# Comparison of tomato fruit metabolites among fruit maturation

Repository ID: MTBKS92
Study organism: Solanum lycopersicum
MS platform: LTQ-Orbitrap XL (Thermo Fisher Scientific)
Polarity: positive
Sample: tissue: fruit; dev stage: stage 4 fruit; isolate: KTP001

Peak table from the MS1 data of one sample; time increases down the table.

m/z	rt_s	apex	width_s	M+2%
457.207	1224	1.6e5	13	-
578.405	1224	3.6e4	24	-
578.373	1226	3.8e4	20	-
327.011	1228	4.9e4	40	-
578.333	1228	4.2e4	50	-
841.350	1230	2.7e5	13	13
685.197	1230	5.4e4	9	-
235.174	1230	5.0e4	18	-
235.187	1230	4.7e4	58	-
311.222	1231	3.7e4	18	-
327.015	1237	5.4e4	20	-
592.384	1237	4.2e4	13	-
139.112	1239	3.8e4	18	-
199.177	1241	6.7e4	42	-
578.514	1241	3.9e4	38	-
435.128	1242	4.8e4	11	-
163.039	1244	4.9e4	13	-
578.475	1244	3.6e4	23	-
499.123	1246	2.8e5	13	-
702.261	1246	6.5e4	11	-
562.192	1246	5.6e4	11	-
578.491	1248	4.3e4	11	-
325.113	1250	3.1e5	20	-
457.155	1250	3.0e5	11	-
976.511	1250	2.7e5	11	14
650.390	1250	2.4e5	9	-
725.346	1250	2.3e5	11	-
644.315	1250	1.2e5	7	-
163.060	1250	1.1e5	22	-
199.180	1250	9.2e4	13	-
830.453	1250	7.2e4	9	-
652.318	1250	6.0e4	9	-
241.071	1250	4.0e4	13	-
1268.591	1251	8.4e4	9	27
259.081	1251	6.4e4	11	-
115.039	1251	3.7e4	16	-
436.184	1251	3.6e4	9	-
652.406	1255	7.0e4	16	-
578.349	1255	4.3e4	9	-
578.375	1255	3.7e4	15	-
578.249	1257	3.5e4	20	-
814.459	1259	2.8e5	18	-
692.312	1259	1.7e5	9	-
704.276	1259	1.3e5	11	-
209.154	1259	6.1e4	16	-
108.044	1259	3.7e4	25	-
433.222	1259	3.7e4	9	-
325.092	1260	7.6e4	13	-
949.261	1260	6.3e4	11	-
327.041	1260	5.0e4	22	-
578.570	1260	4.8e4	31	-
659.325	1262	1.1e5	11	-
489.139	1262	7.2e4	11	-
506.166	1262	5.6e4	11	-
151.112	1262	4.0e4	14	-
269.175	1262	3.7e4	25	-
592.384	1264	7.6e4	9	-
317.189	1269	8.0e4	13	-
327.025	1269	6.6e4	7	-
670.416	1275	2.7e5	9	-
201.127	1275	7.7e4	11	-
563.786	1275	4.9e4	7	-
839.335	1277	8.3e4	8	-
686.265	1277	7.7e4	10	-
199.177	1278	9.9e4	27	-
578.425	1278	6.9e4	18	-
578.275	1278	5.6e4	18	-
190.063	1278	5.6e4	27	-
295.093	1278	4.9e4	9	-
279.159	1278	4.2e4	158	-
127.039	1280	3.0e5	92	-
407.733	1280	1.8e5	13	-
814.483	1280	1.4e5	8	-
814.432	1280	1.2e5	8	-
327.029	1280	1.0e5	11	-
431.530	1280	8.8e4	13	-
818.412	1280	8.4e4	10	-
607.265	1280	6.6e4	163	-
295.108	1280	6.1e4	10	-
289.092	1280	5.9e4	18	-
271.081	1280	5.8e4	11	-
190.055	1280	5.4e4	30	-
669.794	1280	4.9e4	8	-
578.313	1280	4.8e4	27	-
190.031	1280	4.0e4	22	-
578.413	1280	4.0e4	52	-
578.291	1280	3.7e4	27	-
578.103	1280	3.5e4	20	-
488.759	1282	3.3e5	11	-
241.071	1282	3.3e5	11	-
473.754	1282	3.3e5	9	-
635.807	1282	3.2e5	9	-
487.166	1282	3.2e5	14	-
576.389	1282	3.1e5	9	14
115.039	1282	3.0e5	11	-
1050.548	1282	2.8e5	9	23
662.766	1282	2.5e5	9	-
646.798	1282	2.5e5	11	-
677.783	1282	2.2e5	9	-
442.180	1282	2.2e5	14	-
976.511	1282	1.9e5	11	-
569.786	1282	1.7e5	11	-
1108.554	1282	1.3e5	9	-
657.789	1282	1.0e5	13	-
670.788	1282	1.0e5	9	-
647.786	1282	9.9e4	13	-
133.050	1282	7.9e4	11	-
141.179	1282	7.8e4	9	-
190.066	1282	7.5e4	16	-
525.286	1282	7.5e4	9	-
190.058	1282	7.4e4	18	-
190.052	1282	7.2e4	23	-
199.170	1282	6.7e4	11	-
578.336	1282	6.7e4	27	-
190.073	1282	6.7e4	16	-
578.218	1282	6.3e4	11	-
223.060	1282	6.0e4	14	-
578.379	1282	5.9e4	13	-
203.615	1282	5.8e4	11	-
190.076	1282	5.8e4	16	-
847.407	1282	5.7e4	8	-
657.328	1282	5.6e4	11	-
190.047	1282	5.5e4	27	-
190.041	1282	5.4e4	16	-
946.500	1282	5.4e4	9	-
141.290	1282	5.3e4	6	-
190.079	1282	5.2e4	23	-
190.038	1282	5.2e4	18	-
414.337	1282	5.1e4	11	-
190.035	1282	5.1e4	16	-
198.389	1282	4.7e4	11	-
190.028	1282	4.4e4	18	-
277.092	1282	4.3e4	11	-
494.738	1282	3.8e4	11	-
190.097	1282	3.7e4	22	-
190.095	1282	3.7e4	16	-
382.838	1282	3.6e4	11	-
161.080	1282	3.5e4	11	-
190.024	1282	3.5e4	20	-
439.196	1283	2.8e5	13	-
619.208	1283	2.4e5	13	-
872.420	1283	1.4e5	9	-
814.494	1283	1.0e5	11	-
814.415	1283	9.2e4	11	-
814.424	1283	9.2e4	11	-
578.203	1283	7.6e4	13	-
645.294	1283	6.6e4	9	-
578.175	1283	6.5e4	23	-
814.510	1283	6.5e4	9	-
421.186	1283	6.2e4	11	-
295.111	1283	5.9e4	11	-
645.545	1283	5.7e4	9	-
644.347	1283	5.5e4	13	-
190.069	1283	5.4e4	20	-
1118.723	1283	5.2e4	58	-
190.045	1283	5.2e4	18	-
578.121	1283	5.0e4	20	-
644.297	1283	4.9e4	13	-
578.157	1283	4.5e4	20	-
472.246	1283	4.5e4	23	-
190.088	1283	4.4e4	20	-
190.084	1283	4.2e4	13	-
754.426	1283	4.1e4	11	-
190.026	1283	4.0e4	23	-
680.034	1283	3.7e4	22	-
421.134	1283	3.7e4	13	-
555.269	1283	3.7e4	18	-
474.233	1285	1.9e5	18	-
191.143	1285	1.1e5	13	-
578.233	1285	6.0e4	24	-
190.060	1285	5.9e4	20	-
1101.696	1285	5.6e4	34	-
662.262	1285	5.6e4	13	-
190.053	1285	5.4e4	32	-
190.049	1285	5.4e4	27	-
578.130	1285	5.0e4	22	-
190.085	1285	4.2e4	20	-
190.081	1285	4.0e4	36	-
190.092	1285	3.6e4	22	-
190.023	1285	3.5e4	11	-
199.175	1286	1.0e5	13	-
273.076	1288	3.0e5	11	-
209.154	1288	8.8e4	20	-
435.129	1288	8.6e4	11	-
412.215	1288	8.1e4	13	-
716.276	1288	4.0e4	7	-
688.281	1289	5.7e4	10	-
239.164	1291	5.4e4	21	-
706.292	1291	4.0e4	10	-
235.174	1291	4.0e4	27	-
612.411	1293	9.6e4	10	-
1068.558	1293	9.4e4	10	-
548.307	1293	8.9e4	12	-
444.751	1293	8.3e4	7	-
543.296	1293	7.0e4	10	-
450.358	1293	4.8e4	10	-
718.292	1295	5.9e4	9	-
518.217	1295	4.1e4	7	-
498.254	1302	3.5e4	9	-
518.223	1304	4.1e4	20	-
889.240	1309	3.5e5	11	15
199.180	1311	7.9e4	66	-
476.249	1311	6.9e4	9	-
459.222	1313	1.1e5	13	-
199.175	1313	6.3e4	46	-
327.030	1313	5.6e4	9	-
578.036	1313	3.5e4	18	-
327.038	1317	5.3e4	24	-
268.133	1318	4.8e4	15	-
265.143	1318	4.4e4	16	-
430.186	1318	3.5e4	13	-
918.506	1320	1.0e5	9	13
247.133	1320	9.1e4	15	-
235.175	1320	3.9e4	39	-
521.129	1322	1.2e5	13	-
578.203	1322	5.3e4	11	-
594.400	1329	5.9e4	15	-
130.086	1331	3.6e4	74	-
578.155	1333	4.2e4	22	-
109.065	1333	3.9e4	13	-
284.128	1335	2.9e5	13	-
542.288	1337	2.3e5	11	-
457.155	1337	1.3e5	11	-
295.102	1339	2.7e5	11	-
448.342	1339	1.9e5	11	-
325.113	1339	1.3e5	11	-
435.128	1339	8.9e4	13	-
327.023	1339	6.5e4	18	-
1066.543	1339	3.9e4	11	-
578.262	1339	3.8e4	15	-
327.027	1340	6.5e4	7	-
235.175	1342	4.0e4	22	-
327.019	1347	5.2e4	14	-
327.014	1347	3.5e4	13	-
781.329	1349	9.9e4	16	-
578.140	1355	3.9e4	13	-
257.175	1356	5.6e4	22	-
199.175	1358	6.1e4	38	-
578.191	1360	3.5e4	11	-
726.318	1362	3.5e4	9	-
235.185	1364	6.3e4	38	-
578.085	1364	3.8e4	13	-
235.177	1367	5.5e4	20	-
290.178	1371	4.7e4	14	-
578.293	1371	4.3e4	20	-
578.243	1371	3.5e4	16	-
327.019	1373	5.8e4	11	-
127.039	1376	2.0e5	110	-
199.179	1376	6.7e4	30	-
195.088	1378	3.5e5	1727	-
199.181	1378	1.1e5	26	-
951.480	1378	8.4e4	10	-
520.239	1380	5.1e4	10	-
577.309	1380	4.5e4	10	-
262.165	1380	3.8e4	12	-
578.311	1380	3.7e4	20	-
235.187	1380	3.6e4	43	-
903.255	1380	3.5e4	7	-
295.102	1382	1.7e5	11	-
563.294	1382	1.1e5	10	-
325.113	1382	8.5e4	11	-
490.353	1382	8.0e4	10	-
457.155	1382	7.4e4	11	-
1108.554	1383	1.5e5	11	17
578.289	1385	5.0e4	8	-
578.223	1386	3.5e4	27	-
679.262	1388	6.4e4	11	-
327.040	1388	5.7e4	23	-
578.427	1393	4.6e4	5	-
693.277	1394	1.3e5	12	-
666.385	1394	5.2e4	8	-
327.028	1394	4.8e4	12	-
544.239	1394	3.9e4	10	-
714.318	1394	3.5e4	12	-
177.055	1394	3.5e4	15	-
466.265	1396	3.1e5	13	-
659.271	1398	7.0e4	12	-
578.201	1398	3.5e4	27	-
578.406	1399	5.0e4	21	-
412.215	1399	3.8e4	14	-
327.043	1401	5.5e4	14	-
578.491	1401	5.2e4	19	-
341.159	1403	4.2e4	16	-
394.207	1405	2.3e5	16	-
436.342	1405	5.1e4	33	-
359.170	1405	4.0e4	20	-
578.109	1406	3.9e4	18	-
367.129	1408	1.8e5	14	-
327.030	1408	6.6e4	13	-
199.180	1410	1.3e5	25	-
923.282	1410	9.4e4	11	-
847.229	1410	4.7e4	9	-
317.226	1410	4.7e4	13	-
297.170	1410	3.5e4	25	-
636.411	1417	1.1e5	9	-
327.017	1417	5.0e4	15	-
578.230	1417	3.5e4	24	-
199.173	1417	3.5e4	16	-
327.010	1421	4.4e4	11	-
237.148	1421	3.6e4	66	-
578.379	1423	3.7e4	47	-
235.175	1425	3.9e4	25	-
638.281	1426	5.2e4	14	-
327.031	1426	4.3e4	29	-
342.134	1428	2.0e5	11	-
961.371	1428	3.6e4	11	-
304.158	1432	2.8e5	13	-
426.194	1432	3.5e4	16	-
1003.382	1436	7.4e4	11	-
199.180	1437	8.0e4	64	-
344.149	1441	1.4e5	13	-
578.434	1441	3.8e4	20	-
605.294	1441	3.6e4	11	-
235.176	1446	4.9e4	35	-
289.071	1454	2.0e5	13	-
327.003	1454	4.9e4	7	-
235.187	1454	3.7e4	44	-
130.008	1454	3.6e4	47	-
199.174	1457	7.0e4	33	-
346.222	1457	6.9e4	292	-
199.169	1468	5.4e4	13	-
199.166	1468	3.9e4	11	-
235.176	1468	3.8e4	46	-
659.271	1470	2.2e5	11	-
987.387	1470	4.5e4	11	-
677.282	1470	3.9e4	9	-
404.264	1472	3.8e4	85	-
187.097	1472	3.5e4	136	-
235.184	1475	8.8e4	7	-
327.010	1475	5.1e4	20	-
199.171	1477	6.1e4	36	-
326.998	1477	5.6e4	13	-
102.055	1479	2.3e5	144	-
182.985	1479	9.6e4	228	-
110.060	1479	8.3e4	15	-
124.039	1479	5.5e4	13	-
578.075	1479	4.4e4	11	-
232.137	1481	6.6e4	13	-
172.153	1481	5.1e4	15	-
108.044	1481	4.2e4	36	-
412.179	1481	3.6e4	11	-
327.004	1488	5.1e4	18	-
578.227	1488	3.5e4	18	-
578.026	1492	3.9e4	24	-
578.127	1494	4.9e4	24	-
149.023	1494	4.1e4	118	-
199.174	1497	5.9e4	24	-
454.265	1497	3.6e4	13	-
326.998	1499	5.8e4	35	-
205.143	1501	6.6e4	20	-
396.184	1503	4.1e4	9	-
235.176	1503	4.0e4	18	-
326.992	1506	5.5e4	9	-
388.175	1508	8.8e4	13	-
578.203	1508	3.8e4	31	-
235.185	1510	1.0e5	7	-
295.102	1512	1.0e5	15	-
325.113	1512	5.3e4	16	-
127.039	1514	2.2e5	120	-
1032.538	1514	2.1e5	11	16
576.389	1514	1.7e5	11	-
525.286	1514	6.7e4	15	-
327.003	1514	5.9e4	9	-
414.337	1514	4.0e4	11	-
145.050	1516	2.6e5	146	-
126.055	1516	9.4e4	463	-
199.172	1516	8.5e4	51	-
578.110	1516	3.7e4	24	-
748.303	1517	3.5e4	13	-
578.322	1519	4.0e4	24	-
443.227	1521	5.1e4	13	-
478.265	1521	4.1e4	15	-
547.275	1523	7.3e4	13	-
326.986	1523	5.1e4	9	-
235.175	1523	4.2e4	13	-
290.160	1523	3.5e4	35	-
326.978	1527	4.6e4	9	-
235.176	1527	4.1e4	7	-
199.169	1528	5.9e4	15	-
508.312	1528	4.3e4	16	-
326.991	1528	4.1e4	13	-
636.411	1530	2.3e5	9	-
295.102	1530	9.2e4	11	-
555.296	1530	6.9e4	11	-
457.155	1530	4.2e4	11	-
1092.559	1532	9.7e4	11	-
325.113	1532	5.9e4	13	-
474.358	1532	5.1e4	9	-
685.307	1534	5.2e4	11	-
578.429	1534	3.8e4	16	-
578.333	1534	3.7e4	31	-
326.999	1536	5.1e4	15	-
578.391	1536	3.5e4	26	-
578.481	1539	4.4e4	15	-
329.196	1539	3.5e4	49	-
199.167	1541	6.4e4	52	-
235.176	1541	3.9e4	24	-
326.985	1543	6.0e4	11	-
230.175	1547	8.2e4	16	-
212.164	1547	7.1e4	13	-
